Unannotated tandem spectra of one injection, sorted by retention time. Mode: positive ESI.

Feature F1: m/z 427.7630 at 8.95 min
peak_mz & abundance \\
104.106 & 39 \\
112.991 & 16 \\
149.034 & 12 \\
167.044 & 15 \\
180.958 & 18 \\
184.073 & 100 \\
210.966 & 18 \\
240.098 & 14 \\
275.122 & 11 \\
281.155 & 18 \\
290.159 & 12 \\
293.144 & 14 \\
296.054 & 15 \\
297.144 & 14 \\
317.179 & 27 \\
318.180 & 13 \\
321.212 & 17 \\
333.175 & 48 \\
334.178 & 16 \\
335.190 & 40 \\
351.181 & 21 \\
353.197 & 31 \\

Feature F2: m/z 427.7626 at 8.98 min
peak_mz & abundance \\
104.104 & 23 \\
112.990 & 10 \\
158.039 & 13 \\
184.072 & 100 \\
192.952 & 10 \\
253.189 & 10 \\
275.129 & 14 \\
279.232 & 10 \\
293.144 & 19 \\
294.143 & 11 \\
299.169 & 13 \\
317.176 & 32 \\
318.177 & 16 \\
319.197 & 15 \\
321.212 & 11 \\
333.173 & 46 \\
334.180 & 19 \\
335.185 & 16 \\
336.195 & 16 \\
337.201 & 17 \\
351.182 & 25 \\
353.197 & 19 \\

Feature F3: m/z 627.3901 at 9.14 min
peak_mz & abundance \\
96.092 & 12 \\
251.092 & 17 \\
259.118 & 12 \\
293.142 & 11 \\
317.205 & 31 \\
323.038 & 11 \\
331.223 & 12 \\
333.174 & 100 \\
334.175 & 29 \\
335.188 & 13 \\
335.225 & 12 \\
349.139 & 13 \\
351.184 & 82 \\
352.187 & 12 \\
369.190 & 47 \\
381.138 & 12 \\
449.287 & 17 \\
476.179 & 11 \\
481.733 & 11 \\
556.198 & 12 \\
624.032 & 35 \\
625.019 & 14 \\

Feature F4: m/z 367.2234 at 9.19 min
peak_mz & abundance \\
107.092 & 9 \\
130.993 & 10 \\
136.112 & 10 \\
147.115 & 10 \\
153.130 & 10 \\
161.037 & 10 \\
193.165 & 11 \\
195.084 & 10 \\
197.038 & 10 \\
204.129 & 11 \\
204.164 & 10 \\
221.064 & 11 \\
229.030 & 10 \\
274.224 & 12 \\
284.990 & 10 \\
287.123 & 10 \\
290.971 & 9 \\
291.270 & 12 \\
347.259 & 51 \\
348.257 & 32 \\
365.107 & 15 \\
365.270 & 100 \\

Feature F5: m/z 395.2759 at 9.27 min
peak_mz & abundance \\
118.102 & 18 \\
146.059 & 18 \\
155.008 & 28 \\
159.078 & 18 \\
160.008 & 18 \\
164.153 & 21 \\
189.004 & 21 \\
201.024 & 29 \\
225.009 & 18 \\
245.102 & 19 \\
247.925 & 20 \\
248.050 & 18 \\
264.184 & 18 \\
266.092 & 19 \\
309.167 & 18 \\
322.134 & 18 \\
336.172 & 22 \\
337.211 & 24 \\
338.197 & 18 \\
369.199 & 31 \\
393.263 & 24 \\
395.276 & 100 \\

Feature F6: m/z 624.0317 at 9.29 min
peak_mz & abundance \\
331.953 & 2 \\
393.968 & 3 \\
413.977 & 3 \\
415.972 & 3 \\
455.989 & 3 \\
475.994 & 3 \\
477.989 & 6 \\
540.006 & 15 \\
541.010 & 2 \\
558.016 & 3 \\
622.029 & 100 \\
624.032 & 4 \\

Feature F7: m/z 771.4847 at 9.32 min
peak_mz & abundance \\
115.082 & 17 \\
129.100 & 16 \\
151.987 & 14 \\
184.079 & 19 \\
277.159 & 12 \\
278.141 & 15 \\
324.923 & 14 \\
396.176 & 13 \\
401.654 & 16 \\
412.039 & 15 \\
475.265 & 15 \\
503.268 & 13 \\
522.968 & 13 \\
542.624 & 13 \\
547.042 & 12 \\
572.010 & 15 \\
590.173 & 14 \\
597.744 & 13 \\
600.111 & 14 \\
639.411 & 14 \\
717.439 & 15 \\
771.478 & 100 \\

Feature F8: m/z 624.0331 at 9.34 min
peak_mz & abundance \\
393.970 & 5 \\
413.975 & 3 \\
415.976 & 3 \\
455.989 & 3 \\
475.992 & 3 \\
477.988 & 6 \\
540.007 & 14 \\
541.010 & 3 \\
558.020 & 4 \\
622.030 & 100 \\
624.031 & 3 \\

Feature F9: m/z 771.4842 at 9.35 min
peak_mz & abundance \\
136.076 & 15 \\
211.063 & 10 \\
256.965 & 10 \\
293.881 & 11 \\
295.124 & 10 \\
325.009 & 10 \\
330.127 & 11 \\
339.287 & 13 \\
374.184 & 10 \\
406.735 & 10 \\
419.253 & 10 \\
507.115 & 10 \\
617.119 & 10 \\
631.595 & 10 \\
658.571 & 11 \\
675.983 & 11 \\
680.072 & 12 \\
694.776 & 11 \\
724.432 & 10 \\
747.023 & 10 \\
769.619 & 13 \\
771.476 & 100 \\

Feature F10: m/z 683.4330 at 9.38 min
peak_mz & abundance \\
136.076 & 10 \\
173.048 & 9 \\
194.030 & 10 \\
257.102 & 9 \\
303.096 & 9 \\
323.146 & 9 \\
333.052 & 9 \\
335.264 & 10 \\
339.934 & 9 \\
351.160 & 14 \\
367.201 & 14 \\
370.183 & 10 \\
380.194 & 9 \\
431.141 & 10 \\
506.792 & 10 \\
563.133 & 10 \\
563.309 & 10 \\
563.351 & 9 \\
603.299 & 12 \\
622.028 & 57 \\
679.947 & 10 \\
683.434 & 100 \\

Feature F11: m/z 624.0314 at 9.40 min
peak_mz & abundance \\
393.968 & 3 \\
455.986 & 3 \\
475.990 & 3 \\
477.987 & 4 \\
540.005 & 12 \\
558.012 & 4 \\
622.028 & 100 \\
624.034 & 3 \\

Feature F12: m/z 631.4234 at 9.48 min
peak_mz & abundance \\
184.069 & 4 \\
195.069 & 8 \\
196.067 & 5 \\
213.078 & 7 \\
231.092 & 5 \\
235.104 & 12 \\
253.109 & 14 \\
269.104 & 16 \\
270.110 & 4 \\
279.230 & 5 \\
317.176 & 8 \\
333.171 & 10 \\
335.189 & 95 \\
336.194 & 21 \\
337.195 & 7 \\
351.186 & 6 \\
353.199 & 100 \\
354.204 & 31 \\
355.204 & 6 \\
371.213 & 24 \\
372.219 & 4 \\
631.423 & 10 \\

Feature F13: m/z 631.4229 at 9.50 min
peak_mz & abundance \\
195.065 & 5 \\
213.081 & 10 \\
221.082 & 4 \\
231.091 & 6 \\
235.101 & 9 \\
251.096 & 7 \\
253.109 & 9 \\
269.106 & 8 \\
271.120 & 10 \\
317.178 & 9 \\
319.222 & 5 \\
323.195 & 5 \\
335.189 & 80 \\
336.189 & 12 \\
339.195 & 5 \\
351.182 & 7 \\
353.198 & 100 \\
354.203 & 22 \\
355.199 & 5 \\
371.211 & 19 \\
372.209 & 4 \\
631.417 & 11 \\

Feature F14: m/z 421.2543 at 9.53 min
peak_mz & abundance \\
130.995 & 23 \\
138.134 & 18 \\
140.985 & 18 \\
145.963 & 19 \\
155.040 & 25 \\
159.118 & 19 \\
213.078 & 19 \\
218.062 & 18 \\
253.108 & 23 \\
269.103 & 24 \\
282.007 & 19 \\
293.062 & 19 \\
319.179 & 29 \\
335.189 & 97 \\
336.191 & 33 \\
337.218 & 21 \\
353.199 & 100 \\
354.200 & 30 \\
360.022 & 19 \\
371.204 & 47 \\
419.272 & 40 \\
421.255 & 51 \\

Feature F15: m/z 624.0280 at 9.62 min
peak_mz & abundance \\
289.942 & 2 \\
331.953 & 3 \\
393.968 & 3 \\
413.977 & 3 \\
415.971 & 2 \\
455.987 & 4 \\
475.991 & 4 \\
477.991 & 7 \\
540.006 & 12 \\
558.017 & 5 \\
622.028 & 100 \\
624.028 & 3 \\

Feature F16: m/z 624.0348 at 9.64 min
peak_mz & abundance \\
331.953 & 3 \\
393.967 & 5 \\
413.973 & 2 \\
415.968 & 3 \\
455.986 & 4 \\
475.993 & 3 \\
477.990 & 5 \\
540.005 & 11 \\
541.012 & 2 \\
558.017 & 4 \\
622.029 & 100 \\
624.034 & 2 \\

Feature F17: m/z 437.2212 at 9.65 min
peak_mz & abundance \\
102.109 & 7 \\
118.080 & 6 \\
143.988 & 7 \\
168.049 & 7 \\
188.153 & 8 \\
188.995 & 8 \\
189.164 & 10 \\
199.035 & 7 \\
205.194 & 8 \\
245.221 & 7 \\
253.062 & 9 \\
253.119 & 9 \\
270.117 & 7 \\
294.088 & 8 \\
313.939 & 7 \\
317.177 & 100 \\
318.180 & 14 \\
320.194 & 7 \\
335.189 & 38 \\
339.294 & 13 \\
353.199 & 10 \\
371.950 & 7 \\

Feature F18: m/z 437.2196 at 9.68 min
peak_mz & abundance \\
98.984 & 9 \\
117.051 & 9 \\
125.002 & 9 \\
136.915 & 9 \\
140.075 & 9 \\
155.011 & 9 \\
159.115 & 9 \\
163.155 & 9 \\
166.046 & 9 \\
169.016 & 9 \\
186.073 & 9 \\
234.069 & 9 \\
266.157 & 9 \\
288.904 & 9 \\
293.182 & 9 \\
317.179 & 100 \\
318.177 & 40 \\
335.186 & 58 \\
336.191 & 21 \\
337.202 & 18 \\
416.254 & 9 \\
435.267 & 12 \\

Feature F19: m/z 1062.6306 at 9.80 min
peak_mz & abundance \\
226.962 & 10 \\
253.119 & 10 \\
293.124 & 10 \\
423.202 & 11 \\
524.580 & 10 \\
549.801 & 9 \\
671.324 & 10 \\
701.881 & 10 \\
707.979 & 9 \\
760.634 & 12 \\
768.107 & 11 \\
772.741 & 9 \\
839.627 & 9 \\
868.146 & 12 \\
894.782 & 9 \\
900.787 & 9 \\
900.967 & 9 \\
916.543 & 10 \\
930.221 & 9 \\
975.993 & 9 \\
1033.559 & 9 \\
1062.629 & 100 \\

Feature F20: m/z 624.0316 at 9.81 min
peak_mz & abundance \\
393.970 & 4 \\
415.971 & 2 \\
455.987 & 3 \\
475.994 & 3 \\
477.989 & 6 \\
540.006 & 13 \\
541.006 & 2 \\
558.017 & 6 \\
622.029 & 100 \\
624.033 & 3 \\

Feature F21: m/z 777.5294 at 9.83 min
peak_mz & abundance \\
157.064 & 8 \\
173.129 & 9 \\
184.072 & 23 \\
227.932 & 9 \\
228.097 & 8 \\
232.030 & 8 \\
270.153 & 9 \\
291.141 & 9 \\
327.169 & 8 \\
331.902 & 9 \\
370.685 & 9 \\
371.187 & 8 \\
374.161 & 8 \\
391.271 & 8 \\
405.909 & 9 \\
472.915 & 9 \\
519.283 & 9 \\
591.280 & 9 \\
640.010 & 10 \\
687.378 & 9 \\
693.381 & 9 \\
777.525 & 100 \\

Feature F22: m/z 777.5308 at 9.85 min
peak_mz & abundance \\
104.053 & 7 \\
129.104 & 7 \\
176.151 & 7 \\
266.014 & 7 \\
335.206 & 8 \\
374.276 & 7 \\
459.730 & 8 \\
485.286 & 7 \\
530.243 & 7 \\
533.543 & 7 \\
536.037 & 8 \\
539.388 & 7 \\
555.729 & 9 \\
575.036 & 8 \\
578.353 & 7 \\
594.590 & 7 \\
597.258 & 7 \\
649.044 & 8 \\
708.636 & 9 \\
756.835 & 7 \\
774.460 & 10 \\
777.534 & 100 \\

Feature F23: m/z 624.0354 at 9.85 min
peak_mz & abundance \\
331.955 & 2 \\
393.969 & 4 \\
413.974 & 2 \\
415.968 & 2 \\
455.988 & 4 \\
475.993 & 3 \\
477.986 & 4 \\
540.006 & 12 \\
558.018 & 5 \\
622.029 & 100 \\
624.035 & 3 \\

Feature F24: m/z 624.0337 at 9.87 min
peak_mz & abundance \\
331.955 & 2 \\
393.969 & 4 \\
413.975 & 3 \\
415.975 & 2 \\
455.987 & 4 \\
475.993 & 3 \\
477.989 & 6 \\
540.005 & 14 \\
541.012 & 3 \\
558.016 & 4 \\
622.028 & 100 \\
624.036 & 5 \\

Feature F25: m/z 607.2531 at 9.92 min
peak_mz & abundance \\
138.096 & 13 \\
184.073 & 16 \\
186.141 & 13 \\
247.978 & 14 \\
277.210 & 16 \\
281.209 & 13 \\
395.166 & 14 \\
409.050 & 14 \\
423.022 & 14 \\
473.173 & 13 \\
473.257 & 13 \\
519.223 & 13 \\
530.339 & 13 \\
547.240 & 20 \\
549.235 & 16 \\
564.986 & 13 \\
579.267 & 32 \\
580.259 & 20 \\
588.139 & 14 \\
604.292 & 16 \\
605.240 & 14 \\
607.252 & 100 \\

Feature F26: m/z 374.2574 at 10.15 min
peak_mz & abundance \\
98.975 & 7 \\
112.027 & 6 \\
123.120 & 8 \\
131.001 & 61 \\
132.008 & 8 \\
133.100 & 7 \\
135.115 & 5 \\
147.117 & 6 \\
149.012 & 27 \\
167.025 & 6 \\
197.118 & 33 \\
206.126 & 6 \\
223.047 & 6 \\
243.140 & 6 \\
263.236 & 20 \\
319.195 & 81 \\
320.196 & 25 \\
337.204 & 100 \\
338.210 & 18 \\
339.210 & 9 \\
355.218 & 12 \\
374.255 & 7 \\

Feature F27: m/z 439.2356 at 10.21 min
peak_mz & abundance \\
72.103 & 5 \\
91.054 & 4 \\
149.131 & 5 \\
165.167 & 4 \\
173.047 & 4 \\
178.022 & 7 \\
211.963 & 5 \\
235.090 & 5 \\
238.985 & 4 \\
249.133 & 5 \\
255.061 & 5 \\
275.141 & 4 \\
293.076 & 5 \\
319.193 & 100 \\
320.196 & 40 \\
321.200 & 7 \\
337.203 & 96 \\
338.210 & 27 \\
339.204 & 5 \\
355.216 & 9 \\
359.184 & 9 \\
393.237 & 5 \\

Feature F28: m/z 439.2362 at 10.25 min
peak_mz & abundance \\
123.116 & 4 \\
140.009 & 4 \\
142.079 & 4 \\
149.011 & 4 \\
149.132 & 5 \\
159.118 & 4 \\
178.018 & 4 \\
213.087 & 5 \\
226.129 & 4 \\
276.126 & 4 \\
281.134 & 4 \\
291.141 & 4 \\
297.175 & 4 \\
310.152 & 4 \\
315.899 & 4 \\
319.193 & 65 \\
320.196 & 20 \\
337.204 & 100 \\
338.206 & 14 \\
339.208 & 4 \\
355.225 & 5 \\
393.222 & 4 \\

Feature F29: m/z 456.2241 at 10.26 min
peak_mz & abundance \\
89.069 & 15 \\
113.996 & 14 \\
183.983 & 14 \\
185.127 & 13 \\
204.070 & 13 \\
211.963 & 14 \\
285.065 & 14 \\
285.107 & 14 \\
303.217 & 13 \\
308.976 & 14 \\
319.190 & 91 \\
320.195 & 36 \\
323.067 & 14 \\
329.058 & 13 \\
335.166 & 18 \\
337.203 & 100 \\
338.206 & 30 \\
344.946 & 14 \\
358.886 & 14 \\
393.254 & 16 \\
413.992 & 13 \\
435.786 & 14 \\

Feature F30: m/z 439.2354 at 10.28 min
peak_mz & abundance \\
107.083 & 8 \\
119.084 & 8 \\
130.998 & 8 \\
142.978 & 7 \\
195.002 & 8 \\
201.166 & 12 \\
203.178 & 11 \\
215.034 & 7 \\
221.153 & 7 \\
223.001 & 8 \\
229.067 & 8 \\
235.973 & 8 \\
257.297 & 7 \\
300.109 & 8 \\
318.000 & 7 \\
319.195 & 100 \\
320.196 & 31 \\
337.205 & 84 \\
338.208 & 20 \\
339.204 & 8 \\
355.217 & 8 \\
377.203 & 9 \\

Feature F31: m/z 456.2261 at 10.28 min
peak_mz & abundance \\
130.999 & 17 \\
153.027 & 11 \\
180.953 & 11 \\
201.974 & 11 \\
208.075 & 11 \\
210.087 & 10 \\
227.133 & 12 \\
243.936 & 11 \\
255.076 & 18 \\
272.898 & 10 \\
274.927 & 12 \\
285.063 & 12 \\
298.930 & 11 \\
319.195 & 69 \\
320.198 & 35 \\
321.203 & 20 \\
337.203 & 100 \\
338.209 & 13 \\
339.189 & 17 \\
377.141 & 14 \\
393.228 & 14 \\
447.766 & 10 \\

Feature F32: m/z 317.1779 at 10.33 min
peak_mz & abundance \\
97.969 & 7 \\
109.107 & 8 \\
110.975 & 7 \\
128.987 & 11 \\
147.074 & 7 \\
151.068 & 7 \\
157.011 & 7 \\
159.053 & 7 \\
167.038 & 7 \\
167.076 & 7 \\
171.074 & 9 \\
172.038 & 7 \\
200.951 & 8 \\
203.050 & 8 \\
243.166 & 7 \\
267.156 & 9 \\
271.099 & 7 \\
279.126 & 8 \\
289.142 & 7 \\
301.119 & 7 \\
301.191 & 7 \\
317.177 & 100 \\

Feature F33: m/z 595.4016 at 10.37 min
peak_mz & abundance \\
301.200 & 5 \\
317.178 & 100 \\
318.181 & 21 \\
335.190 & 39 \\
336.191 & 9 \\
337.202 & 2 \\
341.171 & 2 \\

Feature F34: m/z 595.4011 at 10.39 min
peak_mz & abundance \\
295.223 & 3 \\
301.199 & 4 \\
315.161 & 5 \\
317.178 & 100 \\
317.259 & 3 \\
318.179 & 25 \\
319.181 & 3 \\
319.220 & 2 \\
320.175 & 3 \\
335.107 & 2 \\
335.190 & 38 \\
336.192 & 15 \\
337.192 & 3 \\
341.181 & 3 \\
350.144 & 2 \\
417.129 & 2 \\
477.129 & 3 \\

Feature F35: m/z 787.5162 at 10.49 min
peak_mz & abundance \\
131.053 & 9 \\
184.073 & 47 \\
229.120 & 8 \\
283.138 & 8 \\
297.114 & 11 \\
317.177 & 16 \\
318.952 & 9 \\
341.175 & 11 \\
393.204 & 8 \\
439.358 & 9 \\
461.113 & 11 \\
480.585 & 8 \\
486.677 & 8 \\
520.077 & 9 \\
542.647 & 9 \\
551.585 & 10 \\
638.928 & 8 \\
662.648 & 9 \\
720.324 & 10 \\
785.289 & 9 \\
785.515 & 12 \\
787.515 & 100 \\

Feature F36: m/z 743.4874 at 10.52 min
peak_mz & abundance \\
184.071 & 8 \\
209.156 & 6 \\
331.232 & 7 \\
335.173 & 6 \\
366.882 & 6 \\
387.666 & 7 \\
413.257 & 10 \\
448.875 & 6 \\
454.504 & 6 \\
455.731 & 7 \\
476.019 & 7 \\
483.371 & 6 \\
492.198 & 8 \\
509.163 & 6 \\
524.607 & 6 \\
533.240 & 8 \\
540.169 & 7 \\
542.054 & 7 \\
599.356 & 6 \\
713.444 & 7 \\
741.486 & 10 \\
743.491 & 100 \\

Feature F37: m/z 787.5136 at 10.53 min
peak_mz & abundance \\
115.085 & 7 \\
120.078 & 13 \\
183.120 & 8 \\
184.074 & 50 \\
245.087 & 8 \\
299.086 & 7 \\
343.174 & 8 \\
367.198 & 7 \\
381.041 & 7 \\
433.276 & 7 \\
461.930 & 8 \\
529.469 & 7 \\
572.491 & 7 \\
613.426 & 7 \\
614.703 & 9 \\
638.315 & 9 \\
663.821 & 8 \\
706.561 & 8 \\
754.155 & 7 \\
784.620 & 7 \\
785.505 & 11 \\
787.515 & 100 \\

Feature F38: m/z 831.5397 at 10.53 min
peak_mz & abundance \\
110.065 & 13 \\
184.072 & 23 \\
279.107 & 13 \\
317.171 & 14 \\
354.099 & 14 \\
393.092 & 14 \\
420.064 & 14 \\
439.671 & 14 \\
449.317 & 13 \\
459.230 & 14 \\
462.366 & 13 \\
470.067 & 14 \\
488.109 & 13 \\
518.539 & 15 \\
520.708 & 14 \\
522.340 & 16 \\
589.612 & 18 \\
603.597 & 15 \\
617.450 & 14 \\
720.158 & 15 \\
769.464 & 17 \\
831.536 & 100 \\

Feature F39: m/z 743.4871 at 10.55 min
peak_mz & abundance \\
104.114 & 9 \\
124.993 & 9 \\
156.122 & 9 \\
216.013 & 9 \\
324.127 & 8 \\
339.203 & 10 \\
407.265 & 9 \\
428.031 & 8 \\
475.077 & 9 \\
494.692 & 9 \\
534.734 & 9 \\
543.115 & 8 \\
544.299 & 9 \\
578.990 & 9 \\
596.042 & 8 \\
598.581 & 9 \\
619.469 & 10 \\
657.390 & 8 \\
722.381 & 10 \\
741.371 & 8 \\
741.449 & 11 \\
743.489 & 100 \\

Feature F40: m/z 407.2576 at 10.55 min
peak_mz & abundance \\
105.034 & 13 \\
109.115 & 9 \\
116.058 & 9 \\
125.002 & 10 \\
136.118 & 9 \\
156.994 & 11 \\
184.071 & 9 \\
185.807 & 9 \\
201.078 & 9 \\
203.130 & 9 \\
233.087 & 9 \\
240.229 & 9 \\
241.078 & 10 \\
270.814 & 10 \\
272.050 & 10 \\
294.861 & 12 \\
317.179 & 100 \\
318.176 & 13 \\
335.190 & 17 \\
376.269 & 10 \\
376.322 & 10 \\
407.258 & 62 \\

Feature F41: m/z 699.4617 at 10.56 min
peak_mz & abundance \\
193.996 & 7 \\
225.125 & 6 \\
299.189 & 7 \\
317.183 & 10 \\
335.187 & 8 \\
359.214 & 7 \\
363.288 & 7 \\
374.765 & 6 \\
378.384 & 7 \\
383.106 & 7 \\
413.211 & 7 \\
421.162 & 7 \\
428.043 & 7 \\
468.131 & 7 \\
482.323 & 7 \\
519.945 & 6 \\
546.599 & 6 \\
574.998 & 7 \\
605.089 & 7 \\
609.169 & 7 \\
697.449 & 18 \\
699.460 & 100 \\

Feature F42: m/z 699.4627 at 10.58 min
peak_mz & abundance \\
149.127 & 8 \\
184.076 & 12 \\
307.013 & 9 \\
367.214 & 9 \\
368.939 & 8 \\
382.051 & 8 \\
396.014 & 9 \\
406.888 & 8 \\
429.886 & 8 \\
433.144 & 8 \\
439.901 & 9 \\
460.968 & 8 \\
492.035 & 11 \\
505.117 & 8 \\
509.187 & 9 \\
515.207 & 8 \\
540.401 & 8 \\
541.683 & 8 \\
626.085 & 9 \\
697.420 & 9 \\
697.456 & 15 \\
699.462 & 100 \\

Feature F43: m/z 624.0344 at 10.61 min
peak_mz & abundance \\
331.954 & 3 \\
393.971 & 2 \\
415.973 & 3 \\
455.986 & 4 \\
457.988 & 2 \\
475.992 & 3 \\
477.988 & 4 \\
540.006 & 13 \\
558.019 & 6 \\
622.029 & 100 \\
624.032 & 3 \\

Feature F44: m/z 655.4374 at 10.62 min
peak_mz & abundance \\
219.187 & 10 \\
298.901 & 10 \\
317.180 & 11 \\
325.117 & 9 \\
386.938 & 11 \\
399.185 & 9 \\
401.167 & 9 \\
401.953 & 11 \\
402.053 & 11 \\
403.197 & 10 \\
457.173 & 11 \\
470.283 & 10 \\
479.726 & 12 \\
520.159 & 10 \\
529.185 & 11 \\
530.074 & 10 \\
582.083 & 10 \\
597.156 & 9 \\
609.111 & 10 \\
615.133 & 11 \\
653.442 & 19 \\
655.438 & 100 \\

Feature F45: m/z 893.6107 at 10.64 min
peak_mz & abundance \\
159.071 & 9 \\
169.091 & 9 \\
198.129 & 10 \\
247.004 & 8 \\
300.167 & 9 \\
304.095 & 9 \\
408.479 & 10 \\
448.711 & 10 \\
468.916 & 8 \\
519.478 & 9 \\
548.542 & 9 \\
550.217 & 8 \\
557.063 & 10 \\
568.147 & 8 \\
612.338 & 9 \\
630.775 & 10 \\
645.384 & 10 \\
682.290 & 9 \\
726.609 & 9 \\
777.352 & 8 \\
782.649 & 8 \\
893.615 & 100 \\

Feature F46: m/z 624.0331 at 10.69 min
peak_mz & abundance \\
289.942 & 2 \\
393.971 & 3 \\
413.980 & 3 \\
415.972 & 3 \\
455.985 & 3 \\
457.983 & 2 \\
475.991 & 3 \\
477.989 & 6 \\
540.006 & 17 \\
558.016 & 7 \\
622.028 & 100 \\
624.032 & 3 \\

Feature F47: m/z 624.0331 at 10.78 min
peak_mz & abundance \\
393.972 & 4 \\
413.978 & 3 \\
415.972 & 2 \\
455.988 & 3 \\
457.983 & 2 \\
475.995 & 4 \\
477.987 & 6 \\
540.007 & 12 \\
558.020 & 5 \\
622.029 & 100 \\
624.034 & 3 \\

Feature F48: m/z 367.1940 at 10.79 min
peak_mz & abundance \\
95.085 & 12 \\
97.967 & 21 \\
110.974 & 13 \\
130.073 & 12 \\
131.001 & 20 \\
137.020 & 12 \\
147.081 & 11 \\
176.981 & 14 \\
180.095 & 14 \\
182.940 & 15 \\
183.077 & 12 \\
196.022 & 12 \\
197.049 & 11 \\
222.936 & 12 \\
225.938 & 11 \\
229.087 & 12 \\
249.083 & 17 \\
265.071 & 17 \\
274.914 & 13 \\
362.106 & 16 \\
365.101 & 17 \\
367.191 & 100 \\

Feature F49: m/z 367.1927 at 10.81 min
peak_mz & abundance \\
115.076 & 11 \\
131.003 & 10 \\
135.008 & 19 \\
139.000 & 11 \\
157.019 & 12 \\
191.073 & 11 \\
197.038 & 11 \\
198.216 & 12 \\
207.020 & 14 \\
207.076 & 11 \\
213.095 & 14 \\
219.067 & 12 \\
231.104 & 12 \\
237.076 & 17 \\
249.142 & 11 \\
284.127 & 11 \\
289.151 & 11 \\
299.183 & 18 \\
310.274 & 10 \\
317.172 & 14 \\
365.122 & 24 \\
367.192 & 100 \\

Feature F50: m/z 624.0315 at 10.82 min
peak_mz & abundance \\
331.954 & 2 \\
393.971 & 4 \\
413.984 & 4 \\
455.988 & 6 \\
475.996 & 2 \\
477.992 & 5 \\
540.006 & 15 \\
558.017 & 4 \\
622.029 & 100 \\
624.036 & 4 \\

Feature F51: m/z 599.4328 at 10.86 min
peak_mz & abundance \\
303.212 & 3 \\
317.181 & 8 \\
318.183 & 2 \\
319.194 & 92 \\
320.197 & 15 \\
335.192 & 4 \\
337.205 & 100 \\
338.207 & 20 \\
339.210 & 3 \\
355.213 & 8 \\
356.218 & 4 \\

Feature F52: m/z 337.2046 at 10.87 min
peak_mz & abundance \\
139.006 & 11 \\
140.997 & 21 \\
143.000 & 15 \\
152.997 & 17 \\
155.002 & 16 \\
164.995 & 15 \\
165.018 & 20 \\
167.038 & 18 \\
170.995 & 28 \\
174.989 & 30 \\
179.038 & 13 \\
184.989 & 16 \\
185.010 & 19 \\
189.008 & 24 \\
190.998 & 15 \\
199.000 & 25 \\
199.030 & 11 \\
221.086 & 14 \\
239.057 & 28 \\
319.190 & 54 \\
320.193 & 18 \\
337.206 & 100 \\

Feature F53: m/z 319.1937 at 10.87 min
peak_mz & abundance \\
97.968 & 4 \\
110.974 & 8 \\
119.019 & 7 \\
121.031 & 4 \\
133.097 & 6 \\
135.113 & 9 \\
137.027 & 6 \\
141.085 & 4 \\
153.021 & 5 \\
164.051 & 4 \\
168.044 & 4 \\
171.031 & 5 \\
175.147 & 5 \\
181.061 & 4 \\
193.085 & 6 \\
215.101 & 5 \\
221.088 & 5 \\
226.100 & 4 \\
239.098 & 5 \\
281.146 & 6 \\
316.802 & 5 \\
319.193 & 100 \\

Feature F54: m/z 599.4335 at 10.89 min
peak_mz & abundance \\
319.194 & 74 \\
320.198 & 16 \\
321.221 & 3 \\
337.204 & 100 \\
338.209 & 17 \\
339.211 & 3 \\
355.214 & 9 \\
356.216 & 3 \\

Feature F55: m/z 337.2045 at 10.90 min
peak_mz & abundance \\
140.984 & 20 \\
143.000 & 21 \\
152.997 & 23 \\
153.024 & 30 \\
156.977 & 19 \\
157.019 & 20 \\
164.995 & 24 \\
165.022 & 22 \\
167.008 & 23 \\
170.994 & 38 \\
172.994 & 22 \\
174.989 & 35 \\
183.023 & 28 \\
184.983 & 21 \\
189.005 & 55 \\
191.004 & 23 \\
193.018 & 19 \\
199.000 & 19 \\
199.024 & 22 \\
319.196 & 75 \\
320.191 & 30 \\
337.203 & 100 \\

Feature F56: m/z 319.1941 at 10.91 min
peak_mz & abundance \\
95.084 & 8 \\
97.966 & 8 \\
110.974 & 14 \\
119.015 & 8 \\
121.099 & 8 \\
133.103 & 9 \\
175.080 & 5 \\
175.148 & 6 \\
189.041 & 8 \\
203.877 & 5 \\
207.176 & 8 \\
209.082 & 7 \\
222.081 & 5 \\
239.092 & 12 \\
245.222 & 7 \\
257.104 & 7 \\
263.127 & 10 \\
271.123 & 6 \\
280.124 & 7 \\
281.136 & 9 \\
303.208 & 7 \\
319.193 & 100 \\

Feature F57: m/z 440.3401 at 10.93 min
peak_mz & abundance \\
109.104 & 5 \\
119.089 & 5 \\
147.111 & 5 \\
161.131 & 4 \\
163.149 & 5 \\
165.098 & 4 \\
189.160 & 5 \\
203.179 & 5 \\
245.227 & 5 \\
319.193 & 70 \\
320.196 & 13 \\
321.205 & 7 \\
323.190 & 4 \\
337.156 & 4 \\
337.204 & 100 \\
338.207 & 18 \\
339.196 & 4 \\
339.219 & 10 \\
341.200 & 5 \\
342.195 & 4 \\
355.214 & 15 \\
356.227 & 6 \\

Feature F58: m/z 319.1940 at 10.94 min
peak_mz & abundance \\
95.082 & 6 \\
109.106 & 4 \\
110.973 & 8 \\
111.981 & 7 \\
119.083 & 7 \\
121.103 & 5 \\
123.007 & 6 \\
128.988 & 5 \\
133.103 & 5 \\
151.042 & 5 \\
151.149 & 6 \\
161.064 & 6 \\
168.043 & 6 \\
175.081 & 7 \\
177.157 & 5 \\
221.086 & 5 \\
239.094 & 5 \\
240.085 & 4 \\
245.228 & 6 \\
294.157 & 4 \\
317.173 & 6 \\
319.194 & 100 \\

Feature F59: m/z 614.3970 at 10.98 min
peak_mz & abundance \\
83.968 & 10 \\
129.968 & 22 \\
198.033 & 13 \\
210.037 & 12 \\
224.047 & 17 \\
228.058 & 13 \\
238.067 & 25 \\
255.060 & 20 \\
264.086 & 12 \\
272.034 & 11 \\
277.089 & 13 \\
292.106 & 11 \\
310.139 & 12 \\
319.192 & 28 \\
332.144 & 41 \\
333.151 & 22 \\
333.186 & 11 \\
334.159 & 100 \\
335.165 & 93 \\
337.165 & 22 \\
337.195 & 18 \\
612.408 & 17 \\

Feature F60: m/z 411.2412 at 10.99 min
peak_mz & abundance \\
83.957 & 7 \\
121.095 & 7 \\
121.123 & 7 \\
131.000 & 7 \\
157.970 & 7 \\
173.095 & 8 \\
198.067 & 7 \\
216.991 & 7 \\
221.032 & 8 \\
266.174 & 7 \\
273.125 & 7 \\
294.188 & 7 \\
319.194 & 93 \\
320.201 & 32 \\
323.190 & 14 \\
337.205 & 100 \\
337.330 & 8 \\
338.208 & 25 \\
339.204 & 10 \\
341.197 & 11 \\
355.213 & 11 \\
367.195 & 10 \\

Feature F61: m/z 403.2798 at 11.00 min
peak_mz & abundance \\
97.000 & 5 \\
118.966 & 7 \\
137.027 & 5 \\
159.050 & 4 \\
161.065 & 4 \\
183.994 & 5 \\
229.989 & 4 \\
241.134 & 5 \\
244.944 & 5 \\
248.966 & 4 \\
254.114 & 5 \\
264.925 & 4 \\
316.990 & 5 \\
319.192 & 100 \\
320.196 & 7 \\
323.228 & 5 \\
333.067 & 5 \\
337.203 & 90 \\
355.219 & 6 \\
367.195 & 5 \\
371.253 & 12 \\
372.248 & 5 \\

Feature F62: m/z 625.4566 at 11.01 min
peak_mz & abundance \\
291.943 & 4 \\
303.216 & 10 \\
321.228 & 8 \\
322.229 & 5 \\
323.228 & 4 \\
325.214 & 6 \\
331.951 & 4 \\
343.192 & 5 \\
351.954 & 4 \\
393.969 & 5 \\
394.974 & 5 \\
415.976 & 6 \\
455.990 & 4 \\
475.997 & 9 \\
477.989 & 7 \\
540.008 & 20 \\
541.007 & 8 \\
558.018 & 5 \\
605.449 & 9 \\
606.451 & 5 \\
622.027 & 100 \\
623.031 & 38 \\

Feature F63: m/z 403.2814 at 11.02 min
peak_mz & abundance \\
125.002 & 7 \\
135.001 & 7 \\
139.966 & 7 \\
142.025 & 7 \\
178.983 & 7 \\
199.066 & 6 \\
240.103 & 8 \\
261.155 & 8 \\
297.931 & 8 \\
299.968 & 13 \\
300.027 & 7 \\
314.020 & 7 \\
319.194 & 82 \\
320.202 & 10 \\
322.094 & 7 \\
329.979 & 7 \\
337.203 & 100 \\
338.207 & 9 \\
355.221 & 18 \\
371.254 & 14 \\
372.262 & 7 \\
403.287 & 7 \\

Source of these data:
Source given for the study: Mus musculus
Instrument: maXis
Preparation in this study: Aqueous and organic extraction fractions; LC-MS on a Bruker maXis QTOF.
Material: chow diet
Extract: aqueous
Dataset: Mouse dataset
Tags: Mouse
Repository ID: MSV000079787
